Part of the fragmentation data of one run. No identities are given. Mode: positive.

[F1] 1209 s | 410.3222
m/z = 283.173 | height = 59
m/z = 298.196 | height = 69
m/z = 339.235 | height = 421
m/z = 354.259 | height = 800
m/z = 395.299 | height = 999
m/z = 410.322 | height = 935

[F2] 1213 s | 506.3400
m/z = 98.852 | height = 31
m/z = 122.887 | height = 36
m/z = 375.161 | height = 37
m/z = 376.179 | height = 277
m/z = 377.182 | height = 529
m/z = 432.243 | height = 277
m/z = 433.245 | height = 999
m/z = 449.191 | height = 40
m/z = 450.193 | height = 211
m/z = 488.308 | height = 46
m/z = 489.309 | height = 735

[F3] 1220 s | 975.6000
m/z = 263.054 | height = 67
m/z = 264.043 | height = 51
m/z = 319.076 | height = 117
m/z = 320.166 | height = 89
m/z = 375.179 | height = 491
m/z = 376.160 | height = 551
m/z = 377.234 | height = 188
m/z = 431.265 | height = 432
m/z = 432.223 | height = 478
m/z = 433.211 | height = 267
m/z = 487.283 | height = 491
m/z = 488.270 | height = 999
m/z = 489.336 | height = 519
m/z = 919.451 | height = 39

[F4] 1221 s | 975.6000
m/z = 263.110 | height = 61
m/z = 319.166 | height = 69
m/z = 320.195 | height = 64
m/z = 321.229 | height = 36
m/z = 375.164 | height = 444
m/z = 376.162 | height = 590
m/z = 377.174 | height = 177
m/z = 431.216 | height = 391
m/z = 432.279 | height = 600
m/z = 433.276 | height = 232
m/z = 487.354 | height = 662
m/z = 488.337 | height = 999
m/z = 489.300 | height = 577
m/z = 957.820 | height = 50

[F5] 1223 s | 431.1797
m/z = 215.111 | height = 31
m/z = 271.191 | height = 77
m/z = 279.196 | height = 40
m/z = 319.048 | height = 44
m/z = 335.168 | height = 195
m/z = 375.172 | height = 999

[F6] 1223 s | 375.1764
m/z = 263.050 | height = 418
m/z = 319.113 | height = 999
m/z = 375.176 | height = 689

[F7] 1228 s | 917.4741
m/z = 431.158 | height = 999
m/z = 431.774 | height = 54
m/z = 487.068 | height = 56
m/z = 509.441 | height = 82
m/z = 531.397 | height = 62
m/z = 647.286 | height = 77
m/z = 659.381 | height = 54
m/z = 711.423 | height = 129
m/z = 737.617 | height = 57
m/z = 843.690 | height = 75
m/z = 859.574 | height = 52
m/z = 860.647 | height = 55
m/z = 887.136 | height = 63
m/z = 899.220 | height = 142

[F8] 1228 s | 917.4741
m/z = 424.430 | height = 47
m/z = 431.256 | height = 999
m/z = 467.319 | height = 32
m/z = 487.362 | height = 54
m/z = 531.420 | height = 134
m/z = 647.489 | height = 69
m/z = 665.464 | height = 64
m/z = 674.066 | height = 91
m/z = 853.307 | height = 33
m/z = 858.331 | height = 37
m/z = 899.313 | height = 171
m/z = 900.562 | height = 120

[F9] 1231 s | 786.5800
m/z = 184.088 | height = 44
m/z = 281.318 | height = 55
m/z = 282.315 | height = 143
m/z = 298.267 | height = 386
m/z = 299.241 | height = 344
m/z = 300.327 | height = 260
m/z = 487.448 | height = 72
m/z = 488.413 | height = 162
m/z = 489.434 | height = 85
m/z = 730.552 | height = 76
m/z = 767.191 | height = 122
m/z = 768.120 | height = 136
m/z = 768.741 | height = 999
m/z = 769.570 | height = 43

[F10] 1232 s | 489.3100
m/z = 376.218 | height = 75
m/z = 377.230 | height = 123
m/z = 432.339 | height = 305
m/z = 433.265 | height = 999
m/z = 433.940 | height = 39

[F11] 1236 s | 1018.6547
m/z = 531.264 | height = 999
m/z = 532.409 | height = 472
m/z = 533.125 | height = 92
m/z = 723.770 | height = 115
m/z = 824.772 | height = 138
m/z = 827.604 | height = 74
m/z = 917.689 | height = 67
m/z = 959.360 | height = 75
m/z = 973.421 | height = 188
m/z = 982.715 | height = 66
m/z = 983.870 | height = 96
m/z = 987.121 | height = 82
m/z = 1000.357 | height = 83
m/z = 1002.231 | height = 102

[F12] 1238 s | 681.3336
m/z = 194.950 | height = 999
m/z = 539.282 | height = 120
m/z = 663.375 | height = 41
m/z = 664.487 | height = 224

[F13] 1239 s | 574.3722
m/z = 97.102 | height = 110
m/z = 125.098 | height = 138
m/z = 133.086 | height = 48
m/z = 142.124 | height = 776
m/z = 255.760 | height = 41
m/z = 321.035 | height = 72
m/z = 359.128 | height = 49
m/z = 375.176 | height = 999
m/z = 377.095 | height = 401
m/z = 415.195 | height = 56
m/z = 431.238 | height = 871
m/z = 433.162 | height = 89
m/z = 487.303 | height = 277
m/z = 497.455 | height = 45

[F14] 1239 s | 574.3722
m/z = 142.081 | height = 123
m/z = 377.162 | height = 147
m/z = 431.361 | height = 105
m/z = 433.153 | height = 579
m/z = 487.268 | height = 999
m/z = 516.414 | height = 81
m/z = 518.344 | height = 73
m/z = 529.411 | height = 203
m/z = 556.603 | height = 109
m/z = 557.432 | height = 151

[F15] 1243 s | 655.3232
m/z = 181.028 | height = 62
m/z = 283.113 | height = 81
m/z = 313.123 | height = 208
m/z = 369.187 | height = 389
m/z = 487.134 | height = 80
m/z = 543.197 | height = 762
m/z = 599.260 | height = 999
m/z = 655.323 | height = 409

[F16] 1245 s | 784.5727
m/z = 245.233 | height = 59
m/z = 263.220 | height = 75
m/z = 280.297 | height = 147
m/z = 281.266 | height = 44
m/z = 298.233 | height = 999
m/z = 487.374 | height = 252
m/z = 728.434 | height = 101
m/z = 765.223 | height = 70
m/z = 766.490 | height = 806

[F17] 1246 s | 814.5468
m/z = 304.287 | height = 233
m/z = 326.341 | height = 294
m/z = 327.256 | height = 264
m/z = 370.401 | height = 241
m/z = 465.534 | height = 313
m/z = 531.514 | height = 334
m/z = 622.624 | height = 253
m/z = 629.694 | height = 231
m/z = 655.340 | height = 847
m/z = 673.643 | height = 229
m/z = 782.751 | height = 234
m/z = 784.964 | height = 329
m/z = 796.492 | height = 999
m/z = 797.641 | height = 790

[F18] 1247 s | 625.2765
m/z = 193.064 | height = 187
m/z = 369.216 | height = 52
m/z = 377.090 | height = 216
m/z = 433.139 | height = 72
m/z = 569.276 | height = 999
m/z = 570.240 | height = 69

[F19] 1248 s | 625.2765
m/z = 193.054 | height = 152
m/z = 369.235 | height = 40
m/z = 377.051 | height = 210
m/z = 433.121 | height = 66
m/z = 569.190 | height = 999
m/z = 570.220 | height = 59

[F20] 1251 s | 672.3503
m/z = 319.195 | height = 190
m/z = 487.452 | height = 351
m/z = 506.342 | height = 154
m/z = 579.360 | height = 146
m/z = 599.570 | height = 161
m/z = 614.372 | height = 206
m/z = 616.310 | height = 214
m/z = 627.309 | height = 333
m/z = 636.408 | height = 181
m/z = 637.380 | height = 602
m/z = 640.414 | height = 147
m/z = 641.472 | height = 152
m/z = 654.405 | height = 999
m/z = 655.607 | height = 804

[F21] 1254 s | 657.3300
m/z = 544.224 | height = 91
m/z = 545.231 | height = 40
m/z = 599.590 | height = 205
m/z = 600.355 | height = 999
m/z = 601.216 | height = 393

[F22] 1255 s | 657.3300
m/z = 544.291 | height = 95
m/z = 545.271 | height = 39
m/z = 599.655 | height = 220
m/z = 600.427 | height = 999
m/z = 601.314 | height = 428

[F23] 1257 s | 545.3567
m/z = 228.038 | height = 52
m/z = 315.140 | height = 171
m/z = 339.109 | height = 36
m/z = 353.268 | height = 68
m/z = 360.140 | height = 43
m/z = 454.539 | height = 50
m/z = 482.679 | height = 66
m/z = 488.242 | height = 166
m/z = 489.083 | height = 297
m/z = 489.690 | height = 35
m/z = 510.351 | height = 76
m/z = 513.414 | height = 32
m/z = 527.344 | height = 999
m/z = 527.967 | height = 90

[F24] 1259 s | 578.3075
m/z = 206.998 | height = 133
m/z = 372.448 | height = 140
m/z = 375.237 | height = 133
m/z = 434.291 | height = 134
m/z = 493.400 | height = 202
m/z = 515.411 | height = 152
m/z = 522.159 | height = 228
m/z = 533.162 | height = 439
m/z = 543.340 | height = 261
m/z = 546.492 | height = 249
m/z = 560.351 | height = 916
m/z = 561.314 | height = 999
m/z = 566.521 | height = 250
m/z = 569.976 | height = 227

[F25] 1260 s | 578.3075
m/z = 369.244 | height = 222
m/z = 372.002 | height = 373
m/z = 508.199 | height = 239
m/z = 518.837 | height = 162
m/z = 522.404 | height = 171
m/z = 532.598 | height = 201
m/z = 533.422 | height = 496
m/z = 543.419 | height = 164
m/z = 546.252 | height = 302
m/z = 549.546 | height = 185
m/z = 553.191 | height = 233
m/z = 560.616 | height = 999
m/z = 561.487 | height = 936
m/z = 570.052 | height = 232

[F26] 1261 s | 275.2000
m/z = 107.066 | height = 160
m/z = 145.091 | height = 108
m/z = 151.096 | height = 174
m/z = 155.134 | height = 115
m/z = 159.056 | height = 112
m/z = 163.033 | height = 228
m/z = 165.155 | height = 208
m/z = 177.078 | height = 567
m/z = 191.103 | height = 211
m/z = 219.038 | height = 104
m/z = 229.166 | height = 162
m/z = 239.188 | height = 142
m/z = 247.181 | height = 665
m/z = 257.191 | height = 999

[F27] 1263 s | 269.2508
m/z = 95.064 | height = 174
m/z = 123.044 | height = 219
m/z = 135.030 | height = 80
m/z = 137.138 | height = 252
m/z = 141.093 | height = 71
m/z = 149.107 | height = 150
m/z = 151.120 | height = 101
m/z = 155.155 | height = 83
m/z = 163.088 | height = 200
m/z = 177.142 | height = 125
m/z = 213.148 | height = 65
m/z = 233.179 | height = 816
m/z = 237.259 | height = 139
m/z = 251.205 | height = 999

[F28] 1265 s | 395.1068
m/z = 165.025 | height = 223
m/z = 297.123 | height = 62
m/z = 323.355 | height = 86
m/z = 339.048 | height = 999
m/z = 359.385 | height = 39
m/z = 377.325 | height = 227

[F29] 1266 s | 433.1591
m/z = 91.055 | height = 37
m/z = 98.985 | height = 91
m/z = 147.118 | height = 482
m/z = 151.017 | height = 38
m/z = 161.134 | height = 52
m/z = 163.017 | height = 60
m/z = 189.166 | height = 38
m/z = 215.146 | height = 55
m/z = 223.054 | height = 98
m/z = 245.000 | height = 606
m/z = 279.118 | height = 52
m/z = 321.032 | height = 174
m/z = 377.095 | height = 239
m/z = 433.158 | height = 999

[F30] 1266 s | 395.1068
m/z = 165.006 | height = 195
m/z = 297.112 | height = 68
m/z = 323.261 | height = 96
m/z = 331.243 | height = 30
m/z = 339.017 | height = 999
m/z = 377.243 | height = 283

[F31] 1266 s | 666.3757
m/z = 223.054 | height = 32
m/z = 271.208 | height = 76
m/z = 279.117 | height = 89
m/z = 335.180 | height = 108
m/z = 433.158 | height = 56
m/z = 453.127 | height = 68
m/z = 509.190 | height = 391
m/z = 565.254 | height = 168
m/z = 621.316 | height = 999

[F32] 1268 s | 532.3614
m/z = 319.112 | height = 32
m/z = 375.176 | height = 971
m/z = 431.239 | height = 999
m/z = 487.302 | height = 416
m/z = 532.361 | height = 88

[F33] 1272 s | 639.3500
m/z = 393.090 | height = 50
m/z = 394.094 | height = 69
m/z = 395.095 | height = 72
m/z = 433.156 | height = 30
m/z = 483.144 | height = 39
m/z = 484.145 | height = 50
m/z = 526.186 | height = 104
m/z = 527.192 | height = 247
m/z = 582.251 | height = 202
m/z = 583.255 | height = 999

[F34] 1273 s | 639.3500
m/z = 483.288 | height = 35
m/z = 484.247 | height = 56
m/z = 582.249 | height = 217
m/z = 583.273 | height = 999
m/z = 621.542 | height = 98
m/z = 622.342 | height = 225

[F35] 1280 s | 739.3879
m/z = 341.326 | height = 374
m/z = 424.385 | height = 174
m/z = 432.259 | height = 489
m/z = 487.389 | height = 999
m/z = 488.370 | height = 359
m/z = 494.352 | height = 197
m/z = 545.548 | height = 715
m/z = 567.471 | height = 190
m/z = 679.647 | height = 196
m/z = 683.370 | height = 375
m/z = 689.594 | height = 161
m/z = 707.090 | height = 195
m/z = 721.468 | height = 930
m/z = 722.495 | height = 443

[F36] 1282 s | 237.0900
m/z = 116.969 | height = 699
m/z = 134.980 | height = 127
m/z = 152.991 | height = 38
m/z = 195.038 | height = 999
m/z = 237.086 | height = 145

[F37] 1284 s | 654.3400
m/z = 543.304 | height = 122
m/z = 599.221 | height = 999
m/z = 637.270 | height = 482

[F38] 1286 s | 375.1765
m/z = 263.050 | height = 412
m/z = 319.113 | height = 999
m/z = 375.176 | height = 693

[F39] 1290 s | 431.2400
m/z = 98.985 | height = 170
m/z = 147.118 | height = 42
m/z = 161.038 | height = 38
m/z = 215.145 | height = 64
m/z = 223.054 | height = 72
m/z = 243.021 | height = 150
m/z = 263.049 | height = 179
m/z = 271.208 | height = 55
m/z = 279.117 | height = 57
m/z = 319.053 | height = 44
m/z = 319.113 | height = 749
m/z = 375.117 | height = 64
m/z = 375.176 | height = 999
m/z = 413.081 | height = 37

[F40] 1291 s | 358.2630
m/z = 116.054 | height = 999
m/z = 172.117 | height = 47
m/z = 229.975 | height = 363
m/z = 320.261 | height = 43
m/z = 343.112 | height = 75
m/z = 358.258 | height = 157

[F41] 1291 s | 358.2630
m/z = 191.102 | height = 162
m/z = 218.118 | height = 54
m/z = 266.251 | height = 83
m/z = 270.228 | height = 56
m/z = 284.265 | height = 131
m/z = 286.270 | height = 103
m/z = 298.235 | height = 88
m/z = 309.190 | height = 999
m/z = 320.297 | height = 136
m/z = 322.271 | height = 54
m/z = 330.289 | height = 60
m/z = 340.274 | height = 682
m/z = 341.244 | height = 602
m/z = 342.230 | height = 112

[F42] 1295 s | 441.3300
m/z = 121.066 | height = 882
m/z = 133.087 | height = 999
m/z = 147.082 | height = 150
m/z = 149.098 | height = 39
m/z = 165.093 | height = 933
m/z = 177.114 | height = 167
m/z = 209.120 | height = 353
m/z = 227.130 | height = 94
m/z = 233.156 | height = 76
m/z = 247.208 | height = 456
m/z = 271.157 | height = 76
m/z = 291.235 | height = 530
m/z = 315.184 | height = 592

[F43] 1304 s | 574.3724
m/z = 104.107 | height = 58
m/z = 167.022 | height = 50
m/z = 186.150 | height = 43
m/z = 198.239 | height = 49
m/z = 242.934 | height = 49
m/z = 272.778 | height = 48
m/z = 375.176 | height = 999
m/z = 431.239 | height = 896
m/z = 487.302 | height = 247

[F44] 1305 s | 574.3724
m/z = 291.246 | height = 116
m/z = 403.311 | height = 161
m/z = 411.208 | height = 106
m/z = 431.290 | height = 175
m/z = 447.451 | height = 101
m/z = 487.317 | height = 999
m/z = 497.508 | height = 106
m/z = 511.415 | height = 200
m/z = 518.282 | height = 124
m/z = 529.386 | height = 672
m/z = 539.443 | height = 135
m/z = 542.400 | height = 129
m/z = 556.532 | height = 504
m/z = 557.461 | height = 269

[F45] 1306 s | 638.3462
m/z = 393.091 | height = 76
m/z = 394.094 | height = 65
m/z = 525.185 | height = 89
m/z = 526.189 | height = 258
m/z = 581.248 | height = 137
m/z = 582.252 | height = 999

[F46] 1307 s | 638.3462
m/z = 526.165 | height = 32
m/z = 581.352 | height = 150
m/z = 582.275 | height = 999
m/z = 621.356 | height = 112

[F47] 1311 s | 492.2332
m/z = 107.923 | height = 53
m/z = 184.072 | height = 72
m/z = 195.038 | height = 95
m/z = 203.139 | height = 48
m/z = 229.884 | height = 65
m/z = 255.744 | height = 47
m/z = 278.172 | height = 68
m/z = 354.196 | height = 73
m/z = 355.842 | height = 53
m/z = 391.113 | height = 110
m/z = 447.174 | height = 999
m/z = 457.326 | height = 55
m/z = 468.460 | height = 57
m/z = 492.238 | height = 180

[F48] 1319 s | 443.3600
m/z = 271.112 | height = 193
m/z = 272.158 | height = 209
m/z = 317.196 | height = 41
m/z = 397.368 | height = 277
m/z = 398.354 | height = 999
m/z = 425.346 | height = 69

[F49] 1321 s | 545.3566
m/z = 184.018 | height = 185
m/z = 193.003 | height = 197
m/z = 218.762 | height = 287
m/z = 297.177 | height = 145
m/z = 353.313 | height = 191
m/z = 416.287 | height = 148
m/z = 443.932 | height = 288
m/z = 488.243 | height = 247
m/z = 489.296 | height = 999
m/z = 500.518 | height = 189
m/z = 501.228 | height = 161
m/z = 513.255 | height = 718
m/z = 527.340 | height = 814
m/z = 528.461 | height = 328

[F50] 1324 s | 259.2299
m/z = 113.001 | height = 131
m/z = 117.011 | height = 999
m/z = 133.103 | height = 145
m/z = 147.022 | height = 731
m/z = 147.082 | height = 100
m/z = 161.134 | height = 200
m/z = 165.033 | height = 525
m/z = 175.114 | height = 147
m/z = 175.150 | height = 275
m/z = 210.994 | height = 176
m/z = 215.182 | height = 193
m/z = 229.005 | height = 662
m/z = 231.213 | height = 106
m/z = 241.198 | height = 516

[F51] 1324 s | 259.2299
m/z = 133.030 | height = 46
m/z = 147.025 | height = 209
m/z = 149.130 | height = 40
m/z = 161.146 | height = 140
m/z = 164.979 | height = 88
m/z = 175.128 | height = 225
m/z = 187.166 | height = 49
m/z = 189.222 | height = 50
m/z = 203.213 | height = 86
m/z = 215.224 | height = 62
m/z = 217.104 | height = 63
m/z = 229.025 | height = 145
m/z = 231.193 | height = 114
m/z = 241.146 | height = 999

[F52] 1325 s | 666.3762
m/z = 271.209 | height = 64
m/z = 279.117 | height = 95
m/z = 335.180 | height = 108
m/z = 433.159 | height = 46
m/z = 453.127 | height = 66
m/z = 509.191 | height = 386
m/z = 565.254 | height = 162
m/z = 621.317 | height = 999

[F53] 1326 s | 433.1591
m/z = 98.985 | height = 19
m/z = 147.118 | height = 94
m/z = 151.017 | height = 9
m/z = 161.134 | height = 10
m/z = 163.017 | height = 9
m/z = 189.166 | height = 18
m/z = 215.145 | height = 21
m/z = 223.055 | height = 29
m/z = 226.990 | height = 8
m/z = 245.000 | height = 173
m/z = 279.118 | height = 28
m/z = 321.032 | height = 62
m/z = 377.096 | height = 114
m/z = 433.159 | height = 999

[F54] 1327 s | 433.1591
m/z = 215.159 | height = 70
m/z = 223.030 | height = 89
m/z = 245.045 | height = 114
m/z = 279.103 | height = 309
m/z = 321.030 | height = 326
m/z = 323.034 | height = 31
m/z = 335.223 | height = 82
m/z = 377.152 | height = 999
m/z = 415.368 | height = 88

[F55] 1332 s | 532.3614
m/z = 375.176 | height = 964
m/z = 431.239 | height = 999
m/z = 487.302 | height = 421
m/z = 532.360 | height = 88

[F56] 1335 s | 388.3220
m/z = 235.159 | height = 79
m/z = 241.167 | height = 54
m/z = 277.158 | height = 62
m/z = 307.244 | height = 65
m/z = 325.286 | height = 146
m/z = 329.200 | height = 58
m/z = 332.170 | height = 166
m/z = 333.113 | height = 95
m/z = 343.166 | height = 393
m/z = 347.212 | height = 65
m/z = 357.207 | height = 117
m/z = 370.278 | height = 452
m/z = 371.218 | height = 999
m/z = 372.315 | height = 64

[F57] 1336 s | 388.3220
m/z = 307.366 | height = 109
m/z = 311.325 | height = 99
m/z = 315.168 | height = 91
m/z = 319.153 | height = 107
m/z = 325.371 | height = 370
m/z = 331.251 | height = 86
m/z = 332.220 | height = 290
m/z = 333.168 | height = 224
m/z = 343.168 | height = 577
m/z = 353.336 | height = 89
m/z = 357.256 | height = 105
m/z = 370.221 | height = 463
m/z = 371.230 | height = 999
m/z = 388.323 | height = 287

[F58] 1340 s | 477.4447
m/z = 250.191 | height = 999
m/z = 414.324 | height = 97
m/z = 432.303 | height = 76
m/z = 459.488 | height = 125
m/z = 460.316 | height = 82

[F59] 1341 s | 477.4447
m/z = 250.211 | height = 999
m/z = 414.394 | height = 74
m/z = 432.435 | height = 70
m/z = 459.406 | height = 124
m/z = 460.351 | height = 40

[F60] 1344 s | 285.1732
m/z = 121.015 | height = 69
m/z = 137.010 | height = 333
m/z = 153.005 | height = 999
m/z = 155.021 | height = 162
m/z = 171.016 | height = 797
m/z = 203.094 | height = 140
m/z = 219.089 | height = 828
m/z = 221.105 | height = 456
m/z = 237.100 | height = 816
m/z = 285.173 | height = 235

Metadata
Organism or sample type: Mus musculus
Instrument: LTQ Orbitrap Velos
Preparation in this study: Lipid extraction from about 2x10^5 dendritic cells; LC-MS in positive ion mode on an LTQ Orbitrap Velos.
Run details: treatment: West Nile virus wild type (WNV-NY); method: lipidomics, positive mode, LTQ Orbitrap Velos; material: dendritic cells; time: 4 h
Project: Mouse dendritic cell lipidome response to wild-type West Nile virus (WNV-NY)
Tags: omics, proteomics, West Nile virus
Repository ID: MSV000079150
